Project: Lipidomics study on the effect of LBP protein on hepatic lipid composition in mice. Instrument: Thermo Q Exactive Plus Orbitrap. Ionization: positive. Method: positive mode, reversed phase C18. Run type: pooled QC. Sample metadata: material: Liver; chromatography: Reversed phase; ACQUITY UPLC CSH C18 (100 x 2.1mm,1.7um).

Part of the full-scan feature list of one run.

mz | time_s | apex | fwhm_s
819.7257 | 1068 | 2.0e6 | 5
218.6929 | 1068 | 2.0e6 | 5
219.1965 | 1068 | 1.9e6 | 54
932.7838 | 1068 | 1.8e6 | 9
842.7219 | 1068 | 1.7e6 | 9
903.7367 | 1068 | 1.6e6 | 28
968.7668 | 1068 | 1.4e6 | 5
929.7577 | 1068 | 1.4e6 | 7
218.9439 | 1068 | 1.2e6 | 5
383.3299 | 1068 | 1.2e6 | 207
928.7532 | 1068 | 1.2e6 | 6
1032.9876 | 1068 | 1.2e6 | 5
972.7994 | 1068 | 1.1e6 | 11
794.7216 | 1068 | 1.1e6 | 8
969.8629 | 1068 | 1.0e6 | 11
792.7059 | 1068 | 1.0e6 | 36
218.1894 | 1068 | 9.9e5 | 24
893.7396 | 1068 | 9.7e5 | 7
1073.0190 | 1068 | 9.5e5 | 5
225.1966 | 1068 | 9.4e5 | 6
866.7221 | 1068 | 9.1e5 | 26
901.7222 | 1068 | 8.5e5 | 7
937.8963 | 1069 | 3.2e6 | 5
1091.0284 | 1069 | 2.2e6 | 5
301.2268 | 1069 | 1.5e6 | 14
1117.0454 | 1069 | 1.1e6 | 6
922.8584 | 1071 | 2.8e6 | 5
1193.1072 | 1071 | 2.2e6 | 4
269.2257 | 1072 | 4.2e6 | 24
953.8314 | 1072 | 3.7e6 | 10
888.8729 | 1072 | 1.8e6 | 5
1028.9565 | 1072 | 1.6e6 | 5
896.8402 | 1072 | 1.6e6 | 5
655.5450 | 1072 | 8.6e5 | 8
1162.0711 | 1072 | 8.5e5 | 12
1213.1011 | 1072 | 8.4e5 | 11
1092.9670 | 1073 | 1.1e7 | 8
791.6682 | 1073 | 5.0e6 | 6
972.9324 | 1073 | 4.0e6 | 6
535.4291 | 1073 | 3.3e6 | 5
1165.0758 | 1073 | 2.3e6 | 5
1002.9398 | 1073 | 1.8e6 | 8
1075.9405 | 1073 | 1.7e6 | 5
1177.0632 | 1073 | 1.5e6 | 4
836.8407 | 1073 | 1.1e6 | 5
946.9171 | 1075 | 1.2e7 | 5
1137.0297 | 1075 | 1.0e7 | 5
1071.9067 | 1075 | 2.9e6 | 7
976.9231 | 1075 | 2.4e6 | 6
647.6335 | 1075 | 2.0e6 | 6
266.7344 | 1075 | 2.0e6 | 6
266.9853 | 1075 | 1.7e6 | 5
1108.9994 | 1075 | 1.3e6 | 9
1004.9952 | 1075 | 9.1e5 | 5
920.8998 | 1076 | 1.6e7 | 6
894.8834 | 1076 | 8.2e6 | 5
621.6174 | 1076 | 2.6e6 | 8
1118.9926 | 1076 | 1.5e6 | 11
285.2569 | 1077 | 3.2e6 | 8
537.4448 | 1077 | 3.1e6 | 18
444.3745 | 1077 | 1.8e6 | 5
1016.9567 | 1078 | 4.2e6 | 7
1090.9516 | 1078 | 4.1e6 | 6
1042.9725 | 1078 | 3.9e6 | 7
990.9411 | 1080 | 6.0e6 | 5
1080.9667 | 1080 | 3.8e6 | 8
1145.0177 | 1080 | 1.8e6 | 5
1271.0861 | 1080 | 1.4e6 | 5
965.9243 | 1080 | 1.4e6 | 5
301.2222 | 1080 | 8.4e5 | 8
890.8873 | 1081 | 3.0e6 | 6
1171.0333 | 1081 | 2.7e6 | 5
1191.0972 | 1081 | 1.1e6 | 6
1261.1691 | 1082 | 5.6e6 | 4
1109.0199 | 1084 | 4.8e6 | 4
974.9475 | 1084 | 3.8e6 | 6
1084.0074 | 1084 | 2.8e6 | 5
1121.0140 | 1084 | 2.8e6 | 6
1056.9888 | 1084 | 2.6e6 | 5
1000.9626 | 1084 | 9.4e5 | 8
864.8727 | 1084 | 9.1e5 | 6
1064.9360 | 1085 | 8.6e6 | 5
1090.9516 | 1085 | 6.8e6 | 5
1179.0755 | 1085 | 5.9e6 | 6
1149.0324 | 1085 | 5.1e6 | 6
946.8764 | 1085 | 4.6e6 | 148
1077.9553 | 1085 | 4.2e6 | 6
1123.0158 | 1085 | 3.6e6 | 4
1175.0458 | 1085 | 3.6e6 | 6
1038.9204 | 1085 | 2.4e6 | 6
1135.0180 | 1085 | 1.5e6 | 4
943.8492 | 1085 | 1.3e6 | 100
1233.1383 | 1085 | 1.2e6 | 8
970.8759 | 1085 | 1.2e6 | 12
1161.0326 | 1085 | 1.0e6 | 9
948.9309 | 1086 | 3.9e6 | 5
1246.1585 | 1086 | 3.1e6 | 5
1165.0603 | 1086 | 2.8e6 | 6
1147.0336 | 1086 | 2.5e6 | 8
945.8655 | 1086 | 2.4e6 | 6
